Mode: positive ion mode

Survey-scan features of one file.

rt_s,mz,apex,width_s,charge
618,322.124,5.6e4,30,-
619,630.070,4.6e5,15,1
619,213.048,2.7e5,21,-
619,138.055,2.4e5,15,-
619,260.053,1.6e5,13,-
619,249.119,1.4e5,16,-
619,652.052,1.3e5,19,-
619,422.036,1.1e5,13,-
619,308.072,6.5e4,18,-
619,177.051,5.5e4,12,-
619,646.043,5.4e4,16,-
619,229.022,5.1e4,27,-
619,258.061,4.8e4,19,-
619,282.035,4.7e4,7,-
619,322.017,4.4e4,15,-
621,192.050,2.8e5,19,-
621,615.153,2.0e5,15,-
621,324.059,1.2e5,13,-
621,324.092,1.1e5,16,-
621,360.113,8.1e4,29,-
621,231.061,7.3e4,18,-
621,262.151,5.4e4,15,-
621,168.066,5.3e4,19,-
621,637.136,5.3e4,9,-
622,210.061,4.7e5,18,-
622,757.087,1.7e5,15,1
622,260.076,9.0e4,27,-
624,276.119,3.8e5,15,1
624,292.114,3.7e5,23,1
624,340.028,2.7e5,33,-
624,233.027,1.6e5,33,-
624,233.077,1.4e5,91,-
624,365.069,1.4e5,30,-
624,190.108,1.1e5,137,-
624,856.123,7.2e4,7,-
624,127.050,5.4e4,48,-
624,412.089,4.8e4,18,-
625,275.087,3.8e5,12,1
625,251.041,3.7e5,12,-
625,271.027,3.2e5,14,-
625,248.042,2.3e5,12,-
625,319.077,8.9e4,21,-
625,235.056,8.9e4,24,-
625,315.080,8.1e4,17,-
625,347.167,7.2e4,12,-
625,236.998,6.4e4,24,-
625,250.044,5.9e4,14,-
627,401.060,5.8e4,12,-
627,256.030,5.4e4,21,-
627,424.089,5.1e4,41,-
627,428.084,4.8e4,17,-
627,166.065,4.5e4,33,-
628,255.009,1.4e5,26,-
628,235.092,1.2e5,17,-
628,287.001,7.0e4,14,-
628,174.998,6.8e4,23,-
628,284.197,4.4e4,37,-
630,88.112,1.5e5,62,-
630,442.100,1.1e5,51,-
630,291.082,5.3e4,21,-
630,204.135,4.8e4,20,-
631,142.027,3.2e5,18,-
631,349.054,2.7e5,14,1
631,232.140,1.4e5,20,-
631,187.071,9.1e4,21,-
631,176.140,7.9e4,50,-
631,268.103,6.0e4,56,-
633,137.046,1.2e5,14,-
633,371.036,8.1e4,14,-
634,164.009,9.2e4,15,-
634,70.065,5.8e4,15,-
634,204.050,5.5e4,23,-
634,273.072,5.1e4,17,-
636,146.165,3.9e5,21,1
636,461.358,6.2e4,82,-
636,209.003,5.5e4,8,-
639,367.093,1.6e5,41,-
639,129.139,9.6e4,24,-
639,264.121,8.1e4,11,-
639,202.180,6.9e4,145,-
639,333.066,6.2e4,12,-
639,263.138,5.4e4,9,-
639,308.105,5.0e4,29,-
639,473.264,4.9e4,57,-
639,411.062,4.7e4,11,-
640,221.077,3.0e5,17,-
640,245.113,2.6e5,15,-
640,194.118,1.2e5,250,-
640,319.161,1.1e5,11,-
640,219.134,6.3e4,14,-
640,409.112,5.7e4,21,-
640,157.080,5.5e4,29,-
640,199.108,5.0e4,14,-
640,351.077,4.2e4,11,-
642,83.060,3.2e5,191,-
642,290.146,2.0e5,14,-
642,262.103,1.7e5,30,-
642,70.065,1.2e5,11,-
642,371.069,8.5e4,11,-
642,379.072,7.9e4,15,-
642,383.039,5.6e4,12,-
642,307.026,5.4e4,11,-
642,484.096,5.4e4,17,-
642,155.082,4.7e4,29,-
642,314.074,4.5e4,15,-
642,237.170,4.2e4,226,-
642,349.074,4.2e4,27,-
643,231.011,5.0e5,15,1
643,270.148,4.8e5,30,1
643,234.077,3.9e5,17,1
643,230.027,2.1e5,17,-
643,281.030,2.1e5,12,-
643,387.070,1.9e5,14,1
643,478.113,8.6e4,27,-
643,184.006,7.1e4,18,-
643,301.053,6.5e4,21,-
643,164.085,6.3e4,29,-
643,366.144,5.2e4,30,-
643,314.108,4.9e4,14,-
643,383.103,4.8e4,11,-
643,333.151,4.8e4,11,-
643,305.109,4.7e4,12,-
643,616.164,4.7e4,18,-
643,319.063,4.5e4,15,-
645,391.101,1.8e5,11,-
645,357.055,1.6e5,12,-
645,243.026,1.6e5,15,-
645,283.019,1.5e5,14,-
645,244.067,1.1e5,17,-
645,262.139,9.7e4,15,-
645,250.051,7.4e4,35,-
645,338.076,6.5e4,11,-
645,246.001,4.6e4,23,-
645,162.022,4.6e4,18,-
645,386.074,4.5e4,12,-
645,306.075,4.5e4,18,-
645,595.203,4.3e4,9,-
646,232.043,3.6e5,17,1
646,248.088,2.4e5,15,-
646,347.058,2.1e5,27,-
646,386.096,1.7e5,12,-
646,905.917,1.2e5,14,-
646,285.093,1.0e5,17,-
646,386.146,8.0e4,12,-
646,304.161,8.0e4,12,-
646,308.072,7.9e4,21,-
646,308.109,7.7e4,33,-
646,390.105,4.6e4,11,-
646,341.011,4.4e4,12,-
646,329.048,4.3e4,11,-
648,260.197,2.8e5,18,-
648,355.027,1.9e5,14,-
648,184.066,1.4e5,14,-
648,322.070,1.4e5,11,-
648,247.042,1.3e5,14,-
648,214.032,1.2e5,20,-
648,203.066,1.0e5,66,-
648,206.066,1.0e5,109,-
648,166.098,8.6e4,245,-
648,301.017,8.5e4,11,-
648,382.114,7.9e4,14,-
648,261.121,5.6e4,23,-
648,277.103,4.7e4,20,-
648,289.054,4.6e4,15,-
649,149.056,3.7e5,35,-
649,198.098,9.1e4,15,-
649,339.095,7.9e4,11,-
649,398.994,7.6e4,11,-
649,246.061,6.1e4,17,-
649,996.510,5.8e4,18,-
649,371.001,4.8e4,15,-
651,175.090,4.3e4,42,-
651,232.082,4.3e4,30,-
652,447.068,2.6e5,12,1
652,418.059,1.2e5,12,1
652,142.948,8.0e4,15,-
652,175.181,6.5e4,45,-
652,345.043,5.1e4,27,-
654,489.085,1.7e5,21,1
654,324.059,1.2e5,21,-
654,163.072,7.6e4,39,-
654,478.062,6.2e4,12,-
656,313.029,1.5e5,12,-
656,389.130,1.1e5,17,-
656,462.067,4.5e4,18,-
657,710.035,1.2e5,9,-
659,529.988,1.3e5,6,-
659,725.926,8.7e4,19,1
659,649.931,4.6e4,14,-
660,706.511,1.5e5,31,-
660,905.735,1.1e5,21,-
660,551.954,8.7e4,22,-
660,370.134,7.7e4,11,-
660,747.908,4.8e4,9,-
662,617.947,4.4e5,30,-
662,705.939,2.9e5,28,-
662,380.111,1.3e5,12,-
662,823.929,1.1e5,30,-
662,567.969,9.6e4,16,-
662,706.797,7.8e4,25,-
662,712.006,6.8e4,27,-
662,291.047,6.5e4,17,-
663,706.081,3.7e5,28,-
663,706.225,3.5e5,28,-
663,830.591,3.5e5,21,-
663,617.822,3.4e5,24,2
663,627.948,3.3e5,21,1
663,706.368,2.8e5,28,-
663,830.508,2.7e5,45,-
663,830.424,2.6e5,34,3
663,383.116,1.9e5,15,1
663,261.071,1.7e5,12,-
663,906.190,1.4e5,14,-
663,617.696,1.4e5,16,-
663,823.762,1.2e5,28,2
663,988.514,7.2e4,16,-
663,711.934,7.0e4,13,-
663,212.085,5.4e4,21,-
663,987.912,5.2e4,19,-
663,346.124,5.0e4,16,-
663,274.055,4.8e4,15,-
663,162.040,4.7e4,13,-
663,274.040,4.4e4,20,-
665,618.198,3.8e5,24,-
665,342.103,3.1e5,15,1
665,191.066,2.7e5,21,-
665,547.000,1.9e5,16,1
665,589.010,1.6e5,18,-
665,618.448,1.4e5,20,-
665,413.104,7.5e4,26,-
665,308.076,5.8e4,20,-
665,81.998,5.8e4,12,-
665,212.105,5.7e4,12,-
665,511.011,4.8e4,22,-
665,213.094,4.4e4,19,-
665,182.045,4.2e4,10,-
666,463.113,3.5e5,22,1
666,192.050,1.9e5,19,-
666,525.030,1.6e5,18,-
666,278.087,1.2e5,19,-
666,173.056,9.6e4,25,-
666,906.462,7.4e4,13,-
666,382.098,6.3e4,15,-
666,200.056,6.0e4,13,-
666,308.109,5.9e4,9,-
666,259.045,4.7e4,6,-
666,305.050,4.6e4,19,-
668,84.044,2.3e5,12,-
668,823.427,1.3e5,18,-
668,324.092,1.2e5,15,-
668,766.544,1.1e5,18,-
668,364.098,9.2e4,18,-
668,712.076,8.9e4,12,-
668,231.061,8.3e4,18,-
668,560.925,7.4e4,18,-
668,618.574,7.2e4,27,-
668,824.096,6.9e4,42,-
668,545.960,6.3e4,25,-
668,249.060,5.3e4,12,-
668,291.082,5.3e4,10,-
668,124.024,4.5e4,15,-
668,146.045,4.3e4,15,-
669,618.072,4.4e5,27,-
669,906.008,1.9e5,15,-
669,200.041,1.7e5,13,-
669,905.916,1.7e5,13,-
669,190.035,1.6e5,15,-
669,484.130,1.5e5,22,1
669,165.051,1.3e5,19,-
669,706.654,1.3e5,10,-
669,753.970,1.3e5,16,-
669,241.067,1.2e5,16,-
669,601.952,1.0e5,15,-
669,349.087,9.9e4,13,-
669,81.998,9.7e4,10,-
669,313.051,8.1e4,13,-
669,294.082,7.4e4,22,-
669,137.059,6.9e4,27,-
669,439.020,6.6e4,16,-
669,254.087,6.0e4,16,-
669,996.308,5.9e4,15,-
669,410.122,5.8e4,13,-
669,216.018,5.2e4,15,-
669,270.083,5.2e4,18,-
669,437.092,4.9e4,21,-
669,590.011,4.7e4,16,-
669,97.027,4.6e4,24,-
669,189.051,4.6e4,15,-
669,97.991,4.5e4,23,-
669,563.922,4.4e4,18,-
670,348.070,4.4e5,16,1
670,333.045,3.4e5,19,1
670,137.065,1.8e5,30,-
670,225.072,1.5e5,16,-
670,830.841,1.4e5,48,1
670,766.929,1.4e5,19,-
670,767.006,1.1e5,40,-
670,619.821,9.3e4,7,-
670,988.113,8.2e4,25,-
670,288.071,8.0e4,18,-
670,426.090,7.2e4,12,-
670,988.314,7.2e4,24,-
670,332.061,6.6e4,13,-
670,830.173,5.1e4,7,-
670,276.071,5.0e4,19,-
670,452.103,4.7e4,21,-
670,783.472,4.4e4,15,-
672,830.674,3.8e5,21,-
672,441.067,2.3e5,13,-
672,759.974,2.0e5,18,1
672,705.795,1.3e5,12,-
672,823.260,6.2e4,19,-
672,322.077,6.1e4,12,-
672,708.796,4.9e4,31,-
672,745.992,4.6e4,19,-
672,683.071,4.3e4,7,-
672,965.017,4.2e4,13,-
673,246.985,4.2e5,16,1
673,481.123,3.6e5,15,1
673,207.061,1.6e5,16,-
673,340.087,1.6e5,16,-
673,208.045,1.6e5,16,-
673,830.257,1.1e5,28,-
673,191.019,1.1e5,12,-
673,249.071,8.8e4,10,-
673,767.161,7.1e4,16,-
673,912.005,5.9e4,12,-
673,212.106,5.4e4,7,-
673,741.037,5.3e4,13,-
675,174.040,3.6e5,18,-
675,366.096,2.5e5,15,-
675,906.098,2.0e5,31,-
675,176.038,1.9e5,10,-
675,369.100,1.8e5,13,-
675,261.060,1.4e5,13,-
675,589.044,1.3e5,13,-
675,266.088,1.2e5,51,-
675,356.058,1.2e5,13,-
675,351.066,1.0e5,10,-
675,831.008,9.7e4,13,-
675,708.367,8.9e4,30,-
675,296.097,8.2e4,18,-
675,454.998,8.2e4,15,-
675,708.224,8.1e4,21,-
675,144.029,8.0e4,21,-
675,619.696,7.6e4,7,-
675,274.014,7.5e4,10,-
675,351.103,6.7e4,10,-
675,279.071,6.7e4,22,-
675,365.082,5.8e4,19,-
675,567.062,5.8e4,15,-
675,336.056,5.1e4,13,-
676,303.047,4.4e5,18,-
676,766.776,1.8e5,9,-
676,905.826,1.7e5,21,-
676,766.621,1.5e5,27,-
676,831.756,1.4e5,12,-
676,708.510,1.3e5,22,-
676,767.083,1.2e5,7,-
676,172.116,1.1e5,24,-
676,97.029,8.1e4,19,-
676,289.114,7.9e4,22,-
676,907.461,7.7e4,19,-
676,361.087,6.7e4,19,-
676,826.837,6.7e4,13,-
676,426.991,6.2e4,19,-
676,349.064,5.5e4,10,-
678,74.023,3.6e5,6,-
678,364.065,2.5e5,16,-
678,823.595,1.3e5,48,-
678,766.698,1.3e5,34,-
678,620.072,1.0e5,33,-
678,281.099,9.5e4,54,-
678,476.034,7.7e4,24,-
678,292.118,7.5e4,13,-
678,319.113,7.3e4,18,-
678,906.372,7.1e4,27,-
678,228.123,6.2e4,52,-
678,767.852,5.4e4,27,-
678,152.057,5.1e4,15,-
679,766.466,1.2e5,9,-
679,538.084,5.7e4,9,-
679,301.053,5.0e4,9,-
679,996.407,4.4e4,15,-
681,222.108,2.7e5,19,-
681,136.049,2.6e5,15,-
681,830.341,2.3e5,30,-
681,529.988,2.2e5,21,-
681,200.067,1.7e5,16,-
681,832.007,1.6e5,18,-
681,382.078,1.5e5,19,-
681,175.072,1.3e5,16,-
681,135.042,1.2e5,16,-
681,993.104,1.1e5,9,-
681,70.029,1.1e5,7,-
681,458.023,9.4e4,19,-
681,321.058,8.2e4,13,-
681,530.133,6.3e4,13,-
681,620.323,5.1e4,9,-
681,304.051,4.7e4,16,-
